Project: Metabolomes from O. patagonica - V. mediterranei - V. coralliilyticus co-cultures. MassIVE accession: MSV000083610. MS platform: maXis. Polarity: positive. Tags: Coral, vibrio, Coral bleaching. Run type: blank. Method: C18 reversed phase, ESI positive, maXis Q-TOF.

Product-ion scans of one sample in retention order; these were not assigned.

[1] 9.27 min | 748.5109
115.0758 = 4;
117.1003 = 3;
135.0989 = 2;
157.1230 = 17;
159.1164 = 3;
175.1311 = 3;
184.0808 = 3;
202.0905 = 2;
215.1661 = 7;
235.1364 = 3;
235.1602 = 5;
263.2435 = 3;
331.2532 = 5;
448.3224 = 2;
631.5067 = 2;
746.0269 = 3;
746.5070 = 5;
748.5120 = 100

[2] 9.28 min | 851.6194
99.0800 = 10;
108.0857 = 9;
115.0748 = 21;
117.0927 = 65;
118.0955 = 16;
146.1162 = 12;
159.1367 = 14;
166.1236 = 11;
175.1338 = 100;
204.1577 = 28;
223.0613 = 15;
233.1722 = 76;
291.2144 = 14;
292.2245 = 14;
349.2574 = 10;
355.0658 = 17;
371.1050 = 19;
445.1131 = 11

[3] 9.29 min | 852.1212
115.0772 = 24;
117.0914 = 74;
118.0990 = 13;
146.1117 = 16;
157.1153 = 11;
166.1300 = 9;
175.1339 = 100;
176.1427 = 12;
233.1742 = 85;
234.1804 = 11;
271.2023 = 11;
291.2180 = 15;
341.0181 = 12;
357.0707 = 11;
359.0285 = 10;
407.3020 = 11;
425.3128 = 15;
849.5538 = 12

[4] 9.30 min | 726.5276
105.9800 = 16;
116.0766 = 23;
117.0903 = 100;
151.1148 = 15;
157.1255 = 23;
158.1230 = 16;
175.1362 = 37;
177.0899 = 15;
233.1773 = 64;
291.2088 = 14;
338.2576 = 14;
397.2176 = 17;
448.1561 = 15;
472.1783 = 15;
534.9836 = 16;
601.1451 = 13;
608.4112 = 15;
723.5501 = 14

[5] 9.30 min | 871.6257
117.0924 = 91;
157.1224 = 25;
175.1340 = 100;
186.1219 = 75;
215.1550 = 35;
233.1732 = 48;
244.1600 = 20;
291.2213 = 98;
302.2014 = 20;
302.7054 = 22;
372.7193 = 20;
388.2562 = 19;
389.2453 = 19;
448.1755 = 23;
465.3436 = 20;
603.4221 = 24;
677.4346 = 19;
737.4971 = 27

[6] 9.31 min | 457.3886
119.9923 = 16;
121.0137 = 54;
123.0083 = 15;
137.0087 = 37;
149.0262 = 13;
152.9994 = 26;
154.0062 = 12;
155.0202 = 47;
171.0137 = 100;
172.0142 = 16;
173.0073 = 14;
205.1022 = 26;
245.0249 = 20;
257.1440 = 12;
401.3267 = 17;
411.2783 = 17;
418.1936 = 12;
419.1554 = 13

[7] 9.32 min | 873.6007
97.0696 = 3;
115.0773 = 3;
117.0909 = 15;
157.1021 = 7;
175.1329 = 18;
176.1353 = 6;
186.1286 = 4;
233.1745 = 7;
234.1952 = 3;
244.1636 = 7;
291.2137 = 14;
313.1966 = 6;
429.2884 = 4;
447.2906 = 5;
737.4993 = 4;
871.1243 = 4;
871.6472 = 6;
873.5991 = 100

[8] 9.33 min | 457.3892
97.1031 = 17;
118.9978 = 41;
121.0135 = 100;
121.0311 = 30;
137.0075 = 82;
145.1001 = 14;
153.0033 = 48;
155.0191 = 54;
156.9964 = 25;
161.0393 = 17;
171.0150 = 85;
172.0137 = 38;
175.0117 = 14;
224.1236 = 14;
225.0385 = 17;
239.1144 = 24;
376.2300 = 15;
391.3131 = 31

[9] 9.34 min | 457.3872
122.9972 = 14;
131.0513 = 11;
137.0086 = 44;
138.9892 = 9;
153.0057 = 35;
154.0031 = 12;
155.0268 = 32;
156.0161 = 23;
165.0370 = 13;
171.0146 = 100;
172.0189 = 22;
183.1580 = 13;
189.0312 = 19;
202.1063 = 10;
223.1030 = 11;
243.1022 = 11;
354.3700 = 12;
369.2382 = 13

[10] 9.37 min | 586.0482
124.0748 = 23;
124.9980 = 18;
221.0301 = 13;
229.2179 = 13;
282.3076 = 16;
299.2517 = 18;
305.2181 = 12;
315.3561 = 14;
342.2580 = 13;
349.9721 = 14;
397.2197 = 12;
411.9906 = 12;
412.0233 = 12;
487.3921 = 12;
554.8781 = 13;
558.0204 = 100;
583.8789 = 16;
586.0540 = 24

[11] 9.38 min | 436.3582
135.0659 = 4;
163.1483 = 4;
184.0429 = 4;
194.1003 = 9;
197.0156 = 6;
283.2106 = 4;
293.0997 = 4;
306.0709 = 4;
306.2226 = 100;
306.2636 = 5;
307.2254 = 34;
324.2321 = 24;
364.2639 = 93;
365.2675 = 30;
368.3448 = 5;
418.3443 = 11;
419.3474 = 5;
436.3581 = 12

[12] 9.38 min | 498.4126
121.0150 = 77;
122.0124 = 19;
129.0969 = 7;
137.0088 = 49;
153.0039 = 14;
154.0016 = 12;
155.0171 = 39;
171.0171 = 100;
172.0121 = 18;
173.0194 = 12;
174.0134 = 7;
188.9295 = 8;
205.1020 = 8;
223.1253 = 27;
239.1102 = 27;
364.8254 = 8;
391.2952 = 8;
423.3704 = 8

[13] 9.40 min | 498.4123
98.0686 = 12;
104.9815 = 10;
118.9952 = 17;
121.0122 = 42;
123.0112 = 10;
137.0079 = 32;
153.0059 = 45;
154.0013 = 9;
155.0222 = 23;
171.0140 = 100;
172.0181 = 15;
173.0130 = 12;
205.1136 = 15;
211.2178 = 13;
221.1033 = 16;
223.1160 = 31;
239.1158 = 31;
240.2313 = 20

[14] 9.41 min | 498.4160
109.0991 = 11;
121.0125 = 35;
137.0075 = 38;
138.0031 = 16;
153.0014 = 55;
154.0025 = 19;
154.9923 = 13;
156.0172 = 14;
171.0147 = 100;
172.0173 = 28;
174.9538 = 12;
205.1048 = 27;
223.1230 = 23;
239.1105 = 23;
242.2577 = 13;
391.3219 = 15;
481.4245 = 12;
495.5723 = 15

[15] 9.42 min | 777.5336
131.0855 = 8;
157.1205 = 20;
206.1396 = 10;
227.0879 = 8;
268.0043 = 10;
297.0905 = 8;
299.0771 = 8;
341.0252 = 8;
352.1819 = 8;
355.0693 = 70;
371.0958 = 19;
371.1227 = 10;
429.0927 = 13;
447.0952 = 9;
506.3413 = 9;
589.4530 = 8;
775.0612 = 11;
777.5264 = 100

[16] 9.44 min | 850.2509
146.1084 = 11;
157.1266 = 10;
223.0645 = 27;
225.0465 = 34;
239.0943 = 13;
281.0486 = 15;
285.0093 = 10;
299.0581 = 34;
341.0144 = 17;
355.0699 = 100;
356.0689 = 22;
357.0693 = 30;
359.0264 = 28;
361.0242 = 11;
371.1024 = 48;
372.1031 = 10;
429.0916 = 21;
445.1200 = 14

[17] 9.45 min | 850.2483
175.1351 = 13;
223.0639 = 35;
225.0415 = 14;
281.0510 = 13;
283.0480 = 15;
285.0042 = 15;
299.0621 = 25;
341.0145 = 19;
355.0676 = 100;
356.0709 = 36;
357.0651 = 17;
359.0316 = 30;
371.1042 = 26;
372.1115 = 11;
373.0970 = 10;
415.0394 = 14;
429.0882 = 32;
430.0909 = 10

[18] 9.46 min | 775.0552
123.1196 = 38;
149.1339 = 57;
157.1210 = 92;
173.0616 = 42;
251.1790 = 47;
272.1033 = 42;
273.2039 = 46;
322.2271 = 38;
353.2353 = 73;
355.0721 = 100;
371.1025 = 81;
373.0792 = 41;
389.1036 = 42;
415.2657 = 46;
429.0839 = 41;
429.2809 = 67;
773.4603 = 41;
773.5381 = 47

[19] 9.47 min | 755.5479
115.0760 = 30;
117.0556 = 15;
117.0880 = 84;
124.1082 = 16;
157.1271 = 100;
159.1395 = 21;
175.1327 = 40;
233.1771 = 53;
235.1848 = 29;
263.2391 = 18;
311.1989 = 16;
349.2552 = 15;
356.0839 = 17;
519.3665 = 17;
591.4816 = 15;
610.5027 = 21;
612.4778 = 17;
697.1914 = 20

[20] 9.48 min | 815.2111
149.0447 = 16;
167.0558 = 28;
207.0331 = 16;
221.0871 = 40;
225.0460 = 18;
239.0923 = 36;
267.9972 = 13;
281.0516 = 32;
285.0113 = 25;
299.0596 = 48;
300.0652 = 12;
341.0197 = 23;
344.9748 = 14;
355.0694 = 100;
356.0692 = 24;
357.0681 = 15;
359.0319 = 21;
415.0370 = 19

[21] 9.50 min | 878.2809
115.0748 = 51;
117.0917 = 100;
175.1340 = 71;
223.0699 = 24;
225.0395 = 31;
233.1776 = 34;
239.0931 = 40;
281.0509 = 70;
285.0060 = 26;
299.0594 = 40;
355.0684 = 62;
356.0710 = 54;
357.0673 = 33;
359.0277 = 40;
415.0396 = 48;
874.0911 = 39;
874.1497 = 25;
874.6065 = 31

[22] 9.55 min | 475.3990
99.0473 = 13;
118.9944 = 8;
121.0111 = 37;
121.0312 = 8;
137.0060 = 49;
149.0352 = 21;
153.0037 = 46;
155.0190 = 35;
156.9995 = 17;
171.0150 = 100;
172.0109 = 21;
172.0375 = 9;
172.9909 = 9;
239.0985 = 8;
251.0376 = 7;
364.1715 = 9;
391.3027 = 18;
475.3993 = 15

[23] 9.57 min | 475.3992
113.0005 = 11;
121.0121 = 13;
122.0134 = 16;
137.0082 = 45;
138.0085 = 9;
139.0095 = 7;
149.0289 = 10;
153.0045 = 31;
155.0203 = 22;
162.0551 = 7;
171.0142 = 100;
172.0125 = 18;
173.0131 = 11;
233.1430 = 7;
308.1126 = 8;
473.3339 = 9;
473.3781 = 10;
475.4044 = 10

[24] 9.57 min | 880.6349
115.0760 = 27;
116.9837 = 9;
117.0907 = 100;
118.0140 = 10;
119.0946 = 7;
175.1316 = 74;
190.9883 = 8;
233.1751 = 79;
234.1814 = 14;
240.0928 = 8;
291.2166 = 15;
349.2462 = 20;
353.2748 = 9;
355.0728 = 7;
358.0651 = 9;
360.0273 = 12;
398.2191 = 9;
621.4637 = 7

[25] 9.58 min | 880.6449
117.0909 = 47;
119.1062 = 11;
149.0475 = 12;
175.1332 = 100;
217.1861 = 10;
233.1760 = 81;
234.1809 = 13;
251.1995 = 10;
262.1899 = 14;
291.2143 = 13;
309.2212 = 15;
319.0699 = 10;
355.0681 = 12;
359.0277 = 10;
642.0651 = 11;
717.1392 = 10;
831.5959 = 12;
878.6034 = 12

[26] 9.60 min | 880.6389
108.0832 = 18;
117.0916 = 83;
129.1297 = 17;
137.1045 = 14;
165.8558 = 17;
173.1196 = 16;
175.1335 = 100;
204.1548 = 18;
233.1740 = 55;
234.1785 = 13;
291.2130 = 25;
296.1005 = 12;
309.2330 = 25;
342.0140 = 12;
347.2478 = 12;
383.3185 = 16;
580.3973 = 13;
672.4850 = 15

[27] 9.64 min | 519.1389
147.0634 = 9;
149.0439 = 32;
167.0543 = 29;
168.0587 = 10;
189.1622 = 7;
221.0836 = 7;
225.0467 = 23;
226.0462 = 8;
265.0180 = 18;
281.0516 = 65;
282.0528 = 20;
283.0327 = 8;
299.0620 = 100;
300.0662 = 28;
301.0583 = 11;
302.0566 = 7;
344.9808 = 15;
415.0312 = 13

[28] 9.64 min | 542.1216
98.0711 = 2;
151.0414 = 2;
168.0531 = 3;
169.0481 = 3;
169.9920 = 2;
241.0917 = 2;
282.0628 = 2;
283.0530 = 3;
284.0508 = 2;
285.0413 = 2;
299.0600 = 2;
300.0615 = 5;
301.0548 = 4;
302.0594 = 4;
326.9781 = 3;
347.9798 = 2;
373.2958 = 2;
542.1211 = 100

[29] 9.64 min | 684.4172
126.0186 = 4;
177.1610 = 4;
223.0856 = 6;
401.1308 = 8;
457.1904 = 44;
458.1954 = 15;
512.6912 = 5;
512.7974 = 5;
513.2605 = 100;
514.2628 = 59;
515.2612 = 11;
569.2390 = 4;
569.3207 = 93;
570.3198 = 30;
625.3786 = 29;
626.3804 = 4;
643.3666 = 4;
647.3708 = 14

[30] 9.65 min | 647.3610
137.1315 = 6;
140.0367 = 22;
141.0895 = 7;
153.0080 = 7;
180.9939 = 6;
200.0773 = 6;
249.1866 = 7;
283.2655 = 5;
310.3201 = 6;
328.9816 = 7;
360.2581 = 5;
374.2245 = 5;
392.2589 = 6;
439.3710 = 6;
532.2579 = 6;
566.3756 = 6;
571.5123 = 5;
647.3616 = 100

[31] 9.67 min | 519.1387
147.0660 = 10;
149.0445 = 44;
165.0806 = 7;
167.0547 = 49;
168.0601 = 9;
225.0473 = 12;
239.0894 = 8;
265.0243 = 11;
281.0529 = 62;
282.0500 = 25;
283.0323 = 26;
299.0612 = 100;
300.0636 = 20;
301.0601 = 20;
326.9598 = 10;
327.9663 = 7;
341.0123 = 8;
344.9745 = 21

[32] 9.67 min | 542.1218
149.1353 = 3;
151.0423 = 7;
207.0368 = 4;
239.0962 = 3;
255.2262 = 3;
283.0505 = 4;
285.0491 = 4;
287.0071 = 3;
299.0671 = 5;
300.0634 = 3;
301.0553 = 4;
302.0629 = 6;
303.0622 = 4;
329.9362 = 3;
348.9718 = 3;
405.4099 = 3;
539.4147 = 3;
542.1210 = 100

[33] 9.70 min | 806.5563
101.0942 = 36;
157.1222 = 100;
206.1407 = 32;
215.1628 = 27;
233.1645 = 32;
242.0540 = 35;
272.9272 = 27;
293.2411 = 32;
331.2061 = 30;
353.2432 = 28;
371.2504 = 34;
475.0127 = 31;
532.2998 = 30;
594.9848 = 36;
691.4855 = 28;
702.4211 = 30;
718.5140 = 34;
804.0112 = 37

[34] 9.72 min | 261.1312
98.9728 = 11;
145.9612 = 4;
157.8929 = 12;
168.0766 = 16;
169.0948 = 12;
184.0970 = 17;
192.8729 = 6;
221.9069 = 7;
227.0272 = 11;
230.8669 = 8;
243.0774 = 5;
247.9090 = 14;
259.1508 = 4;
261.1302 = 100

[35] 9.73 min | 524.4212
107.0893 = 14;
147.0634 = 8;
151.0457 = 12;
177.1650 = 12;
266.2492 = 10;
285.2678 = 8;
311.9998 = 10;
312.0598 = 10;
357.1933 = 17;
372.0188 = 9;
384.3017 = 12;
424.1509 = 8;
425.0410 = 8;
439.2736 = 12;
486.3860 = 11;
522.4958 = 9;
522.5980 = 100;
522.7579 = 8

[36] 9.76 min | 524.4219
95.0865 = 32;
142.9364 = 26;
153.0011 = 28;
153.0292 = 24;
170.0047 = 19;
189.0046 = 21;
211.0081 = 25;
215.1019 = 25;
217.1895 = 21;
239.0673 = 20;
266.2535 = 22;
299.3433 = 19;
301.0554 = 23;
335.1569 = 19;
341.1536 = 26;
422.8339 = 23;
521.2246 = 20;
522.5969 = 100

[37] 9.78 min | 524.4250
107.0838 = 8;
137.0086 = 15;
137.0950 = 19;
171.0012 = 9;
201.1298 = 9;
203.0837 = 9;
205.1276 = 9;
241.0029 = 13;
257.0033 = 7;
274.9535 = 10;
288.2019 = 13;
345.0100 = 12;
357.2039 = 11;
415.3975 = 10;
481.1865 = 12;
506.1743 = 9;
508.4940 = 8;
522.5969 = 100

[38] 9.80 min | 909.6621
108.0896 = 21;
115.0780 = 31;
117.0908 = 97;
118.0931 = 15;
175.1321 = 100;
176.1377 = 21;
215.1609 = 15;
233.1802 = 88;
291.2189 = 16;
355.0819 = 22;
355.1098 = 18;
356.0714 = 25;
357.0696 = 24;
371.0954 = 27;
431.0919 = 18;
474.4404 = 15;
737.5064 = 16;
876.1806 = 17

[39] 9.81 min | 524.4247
116.9856 = 12;
123.1150 = 12;
126.1367 = 13;
166.1226 = 12;
181.0292 = 12;
226.0444 = 17;
251.0480 = 15;
266.2730 = 15;
282.2841 = 15;
357.2251 = 14;
442.4952 = 11;
451.1688 = 13;
478.1998 = 12;
479.3346 = 12;
483.3860 = 25;
507.2008 = 13;
522.4890 = 11;
522.5963 = 100

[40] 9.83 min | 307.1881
97.0644 = 10;
118.9677 = 9;
121.1014 = 10;
138.0012 = 10;
149.0059 = 13;
171.0150 = 29;
193.0145 = 22;
206.9730 = 10;
207.0687 = 12;
238.9669 = 12;
248.9920 = 13;
266.9934 = 14;
276.2612 = 9;
279.0161 = 17;
304.2962 = 9;
305.1559 = 100;
305.2991 = 11;
307.1873 = 12

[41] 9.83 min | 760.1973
207.0326 = 18;
223.0654 = 60;
267.0023 = 13;
281.0477 = 39;
285.0071 = 30;
297.0837 = 21;
299.0624 = 51;
341.0176 = 15;
355.0701 = 100;
356.0712 = 31;
357.0684 = 26;
359.0344 = 19;
361.0217 = 11;
371.1004 = 29;
372.1037 = 11;
429.0934 = 14;
430.0934 = 10;
757.5267 = 10

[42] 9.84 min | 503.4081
99.1141 = 13;
121.0219 = 10;
133.1049 = 11;
149.0237 = 100;
150.9699 = 12;
153.0124 = 10;
155.0211 = 12;
157.0155 = 10;
160.1198 = 10;
163.1508 = 14;
251.9061 = 9;
299.1181 = 10;
459.2760 = 9;
463.4081 = 9;
501.3315 = 16;
501.3792 = 17;
501.4486 = 10;
503.4112 = 17

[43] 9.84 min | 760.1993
223.0637 = 77;
224.0658 = 17;
281.0522 = 15;
285.0081 = 14;
299.0604 = 36;
305.1405 = 12;
341.0152 = 25;
355.0688 = 100;
356.0683 = 45;
357.0677 = 25;
359.0259 = 28;
371.0959 = 27;
372.1031 = 12;
431.0907 = 22;
756.5221 = 10;
756.5753 = 11;
757.5270 = 11;
758.0281 = 13

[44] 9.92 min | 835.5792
117.0880 = 5;
157.1197 = 19;
215.1698 = 4;
233.1712 = 4;
234.1748 = 5;
355.0894 = 5;
411.2688 = 4;
430.2914 = 6;
434.0219 = 4;
497.3843 = 5;
511.1460 = 5;
654.1260 = 4;
664.4669 = 5;
703.4469 = 4;
795.5742 = 4;
833.0818 = 6;
833.6317 = 5;
835.5737 = 100

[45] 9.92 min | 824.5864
157.1224 = 100;
158.1252 = 57;
175.1330 = 41;
215.1673 = 30;
222.9688 = 16;
273.2116 = 23;
313.2769 = 18;
331.2526 = 16;
353.2281 = 24;
357.0691 = 15;
371.2419 = 15;
389.2798 = 15;
466.3383 = 17;
512.8411 = 18;
515.2698 = 22;
547.0152 = 16;
570.3833 = 20;
752.3601 = 15

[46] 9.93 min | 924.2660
223.0591 = 14;
239.0948 = 14;
281.0472 = 15;
285.0094 = 17;
297.0857 = 17;
299.0662 = 30;
300.0668 = 12;
341.0178 = 15;
355.0689 = 100;
356.0732 = 41;
357.0681 = 23;
359.0255 = 38;
371.0996 = 45;
372.0957 = 16;
374.0992 = 11;
429.0887 = 56;
430.0919 = 18;
445.1204 = 18

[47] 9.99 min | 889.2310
147.0644 = 18;
149.0452 = 28;
167.0554 = 20;
221.0835 = 35;
225.0426 = 34;
239.0952 = 52;
281.0511 = 21;
285.0107 = 26;
299.0622 = 39;
341.0203 = 39;
355.0705 = 100;
356.0708 = 29;
357.0664 = 14;
359.0289 = 66;
360.0294 = 21;
361.0263 = 18;
429.0904 = 38;
430.0893 = 20

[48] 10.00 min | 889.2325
149.0462 = 33;
221.0853 = 31;
225.0498 = 23;
239.0959 = 48;
281.0505 = 30;
285.0109 = 35;
299.0634 = 54;
341.0175 = 53;
342.0241 = 21;
355.0710 = 100;
356.0722 = 29;
359.0281 = 79;
360.0308 = 16;
361.0325 = 18;
400.9848 = 15;
415.0375 = 17;
429.0916 = 52;
431.0894 = 16

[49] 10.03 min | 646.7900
117.0880 = 78;
118.0924 = 51;
175.0105 = 48;
175.1314 = 100;
233.1793 = 100;
234.1692 = 56;
331.1980 = 72;
364.2784 = 44;
371.2350 = 92;
380.2381 = 56;
389.2410 = 45;
430.2944 = 45;
447.2994 = 53;
447.3304 = 48;
448.2971 = 48;
461.0302 = 43;
545.3663 = 48;
610.2386 = 47

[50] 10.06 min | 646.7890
117.0923 = 80;
137.0062 = 43;
175.1318 = 100;
215.1476 = 46;
233.1770 = 76;
256.9264 = 51;
313.1893 = 53;
342.7110 = 54;
351.7303 = 44;
365.2299 = 48;
371.2504 = 47;
372.2560 = 38;
379.7370 = 43;
389.2548 = 65;
409.2655 = 42;
447.2985 = 41;
525.3530 = 65;
644.2735 = 39

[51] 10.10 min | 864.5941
101.0896 = 6;
157.1215 = 16;
175.1293 = 5;
177.1167 = 11;
212.0966 = 4;
215.1633 = 6;
235.1628 = 5;
264.1816 = 4;
273.2204 = 8;
293.2007 = 6;
331.2803 = 5;
371.2358 = 11;
487.3125 = 5;
567.3330 = 4;
819.4831 = 4;
861.9217 = 4;
862.1340 = 4;
864.5898 = 100

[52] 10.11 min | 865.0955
99.0832 = 6;
115.0762 = 5;
157.1246 = 14;
175.1370 = 8;
206.1372 = 7;
207.1420 = 6;
235.1600 = 7;
293.2110 = 6;
299.0586 = 6;
349.2546 = 5;
567.3207 = 5;
615.3080 = 4;
753.2961 = 7;
785.5333 = 6;
825.6331 = 5;
861.3598 = 4;
862.1104 = 5;
865.0955 = 100

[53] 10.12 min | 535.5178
149.0266 = 23;
171.1064 = 10;
219.2136 = 9;
247.2429 = 9;
262.8529 = 10;
263.0741 = 9;
279.2782 = 12;
280.2627 = 100;
281.2689 = 32;
282.2866 = 20;
297.2870 = 26;
305.0317 = 9;
318.7861 = 17;
363.8054 = 9;
365.1544 = 8;
408.7863 = 14;
451.7831 = 9;
535.5132 = 17

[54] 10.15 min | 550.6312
115.0717 = 46;
145.9595 = 38;
151.9955 = 39;
167.0642 = 44;
169.1924 = 41;
209.0983 = 37;
263.0677 = 73;
265.2709 = 42;
278.1557 = 43;
281.2789 = 41;
297.2945 = 32;
299.3539 = 33;
371.2146 = 100;
399.9633 = 32;
491.3787 = 38;
493.1962 = 38;
502.1521 = 46;
548.0401 = 35

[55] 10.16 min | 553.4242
115.9654 = 15;
164.1443 = 13;
195.1580 = 12;
249.0142 = 17;
290.0746 = 17;
297.2959 = 20;
313.0661 = 14;
356.0213 = 16;
357.2105 = 13;
362.2878 = 14;
371.2358 = 15;
371.2678 = 13;
375.2251 = 13;
550.6255 = 100;
551.4509 = 19;
551.4972 = 16;
551.6254 = 62;
553.4167 = 88

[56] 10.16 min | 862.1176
158.1242 = 30;
177.1171 = 100;
206.1391 = 33;
215.1629 = 56;
235.1611 = 88;
273.1987 = 36;
288.1173 = 31;
331.2032 = 38;
545.3619 = 42;
671.9945 = 38;
692.5200 = 30;
734.2534 = 33;
775.5598 = 37;
782.9747 = 43;
859.1841 = 38;
860.1437 = 33;
860.1934 = 33;
862.1177 = 52

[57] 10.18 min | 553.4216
119.9557 = 12;
175.0194 = 10;
261.0931 = 13;
267.8502 = 10;
270.2528 = 10;
279.2889 = 12;
283.2897 = 10;
293.0219 = 13;
364.1568 = 10;
371.2208 = 27;
398.9915 = 13;
471.9790 = 10;
550.6323 = 100;
551.4369 = 12;
551.4983 = 14;
551.5575 = 13;
551.6298 = 46;
553.4150 = 68

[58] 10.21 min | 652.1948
136.0637 = 16;
149.0457 = 23;
181.0789 = 16;
237.0777 = 17;
239.0982 = 24;
249.0235 = 15;
267.0016 = 31;
285.0118 = 42;
300.1465 = 16;
311.2729 = 17;
323.3002 = 15;
331.2061 = 22;
344.9939 = 18;
355.0715 = 100;
356.0646 = 20;
495.2525 = 16;
598.3751 = 16;
648.4465 = 16

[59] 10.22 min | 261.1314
108.9149 = 17;
113.9631 = 7;
115.9669 = 8;
133.9581 = 8;
168.0792 = 10;
169.0728 = 8;
176.0087 = 14;
183.0877 = 9;
184.0978 = 10;
185.1082 = 7;
192.8812 = 14;
203.8631 = 9;
214.0921 = 8;
220.8636 = 10;
226.8981 = 7;
230.8766 = 21;
259.1437 = 8;
261.1313 = 100

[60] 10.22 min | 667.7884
115.0670 = 6;
223.0669 = 6;
233.1772 = 8;
291.2126 = 7;
313.2008 = 11;
350.2600 = 6;
371.2429 = 6;
372.2465 = 6;
387.2503 = 8;
389.2503 = 7;
429.2708 = 6;
429.2939 = 7;
446.2719 = 6;
503.3981 = 6;
563.4193 = 7;
622.0311 = 6;
632.2047 = 6;
667.7916 = 100

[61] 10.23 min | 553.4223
115.9659 = 10;
225.0427 = 9;
266.9988 = 5;
280.2527 = 5;
282.2791 = 7;
296.2627 = 6;
300.3147 = 5;
308.8632 = 5;
311.0064 = 6;
355.0704 = 7;
357.0759 = 6;
371.2196 = 27;
373.2220 = 4;
385.0752 = 5;
550.6241 = 24;
551.3981 = 6;
551.6399 = 13;
553.4230 = 100

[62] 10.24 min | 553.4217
218.1137 = 5;
225.0525 = 5;
278.0185 = 4;
300.0457 = 5;
300.2693 = 4;
314.2686 = 4;
360.0312 = 4;
371.2163 = 29;
372.2179 = 9;
419.0114 = 6;
431.9952 = 5;
488.0379 = 4;
550.6243 = 38;
551.3268 = 7;
551.4025 = 6;
551.4661 = 5;
551.6287 = 26;
553.4188 = 100

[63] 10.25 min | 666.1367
117.0895 = 70;
136.9807 = 31;
150.9899 = 41;
175.1311 = 46;
176.1369 = 54;
186.1207 = 43;
203.0445 = 33;
229.1489 = 34;
233.1755 = 100;
245.1701 = 34;
260.9185 = 31;
290.1683 = 41;
291.2150 = 37;
380.2525 = 34;
447.2910 = 56;
554.8580 = 32;
584.7757 = 38;
612.4216 = 30

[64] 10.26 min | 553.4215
115.9631 = 3;
117.9621 = 3;
133.9678 = 4;
135.1170 = 3;
171.0032 = 3;
189.0210 = 4;
224.0728 = 4;
282.2813 = 5;
285.0748 = 3;
301.2827 = 4;
371.2282 = 14;
372.2213 = 8;
403.2210 = 3;
447.0977 = 3;
510.4514 = 4;
550.6290 = 32;
551.6335 = 25;
553.4222 = 100

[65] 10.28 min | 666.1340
117.0904 = 53;
135.9678 = 39;
138.1031 = 29;
175.1322 = 29;
186.1279 = 56;
233.1743 = 100;
313.1977 = 55;
342.2245 = 34;
389.2431 = 42;
409.2550 = 31;
438.8015 = 31;
461.1454 = 31;
563.3920 = 36;
583.3977 = 35;
603.4323 = 30;
623.0583 = 37;
661.4621 = 31;
663.4344 = 29

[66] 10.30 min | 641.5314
117.9598 = 19;
150.0773 = 14;
158.9893 = 13;
162.9996 = 17;
166.0907 = 11;
193.1568 = 13;
194.1573 = 16;
263.9892 = 16;
314.9669 = 13;
357.2002 = 15;
375.2135 = 11;
383.0028 = 10;
450.9352 = 12;
481.2001 = 14;
483.4684 = 10;
526.3444 = 14;
537.5160 = 15;
641.5356 = 100

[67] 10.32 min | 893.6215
157.1202 = 20;
184.9946 = 10;
206.1371 = 31;
215.1699 = 14;
216.1690 = 12;
267.0001 = 9;
293.7119 = 13;
301.0638 = 11;
309.2558 = 13;
429.2927 = 9;
487.3399 = 9;
527.3177 = 11;
631.2762 = 14;
663.4459 = 9;
695.3174 = 10;
836.4687 = 9;
851.9587 = 12;
893.6214 = 100

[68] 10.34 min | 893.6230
115.0767 = 26;
117.9683 = 18;
157.1212 = 28;
158.1339 = 11;
177.1170 = 17;
343.1114 = 12;
372.1003 = 13;
469.2180 = 11;
485.3139 = 20;
623.0500 = 12;
626.9055 = 15;
663.4591 = 19;
698.4523 = 15;
726.3495 = 14;
793.0239 = 11;
811.0000 = 11;
845.5580 = 11;
893.6268 = 100

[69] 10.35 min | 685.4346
609.4081 = 1;
685.4368 = 100

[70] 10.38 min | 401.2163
115.9638 = 14;
119.9520 = 9;
177.9780 = 8;
208.0383 = 9;
264.1077 = 9;
267.9560 = 10;
271.9792 = 8;
276.1000 = 8;
278.0782 = 12;
287.0874 = 9;
330.9816 = 8;
344.6609 = 10;
352.6758 = 100;
353.1854 = 24;
353.6907 = 15;
354.1765 = 13;
358.9851 = 7;
359.9840 = 12

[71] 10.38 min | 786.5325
123.0932 = 12;
124.0848 = 100;
124.1417 = 16;
125.0810 = 56;
125.1064 = 12;
126.0835 = 13;
126.1044 = 12;
363.3192 = 10;
478.1216 = 11;
495.2587 = 17;
496.2587 = 13;
497.2715 = 12;
551.3268 = 39;
552.3264 = 12;
607.3857 = 20;
608.3854 = 15;
663.4503 = 33;
664.4459 = 20

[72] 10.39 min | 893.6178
117.0928 = 5;
157.1254 = 6;
231.1699 = 7;
265.1790 = 8;
353.2240 = 6;
430.2952 = 5;
552.8255 = 5;
555.4468 = 6;
667.4526 = 5;
701.4637 = 15;
706.4665 = 8;
790.8649 = 4;
796.5953 = 7;
828.6857 = 5;
856.2709 = 5;
858.1019 = 4;
887.4896 = 5;
893.6060 = 100

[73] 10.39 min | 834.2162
173.0786 = 68;
223.0620 = 63;
225.0436 = 22;
281.0471 = 14;
282.0541 = 11;
285.0093 = 15;
297.0831 = 13;
299.0630 = 43;
341.0181 = 19;
355.0702 = 100;
356.0726 = 39;
359.0295 = 22;
360.0291 = 13;
371.1066 = 19;
429.0903 = 16;
430.0921 = 11;
431.0815 = 11;
445.1192 = 19

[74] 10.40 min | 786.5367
122.0988 = 15;
123.0990 = 22;
124.0868 = 100;
125.0853 = 19;
182.1263 = 14;
246.0703 = 11;
373.0746 = 8;
445.2950 = 12;
483.3206 = 8;
495.2680 = 12;
496.2881 = 10;
529.4468 = 13;
551.3377 = 19;
583.4510 = 9;
621.0272 = 11;
668.2127 = 12;
724.9670 = 9;
727.1475 = 9
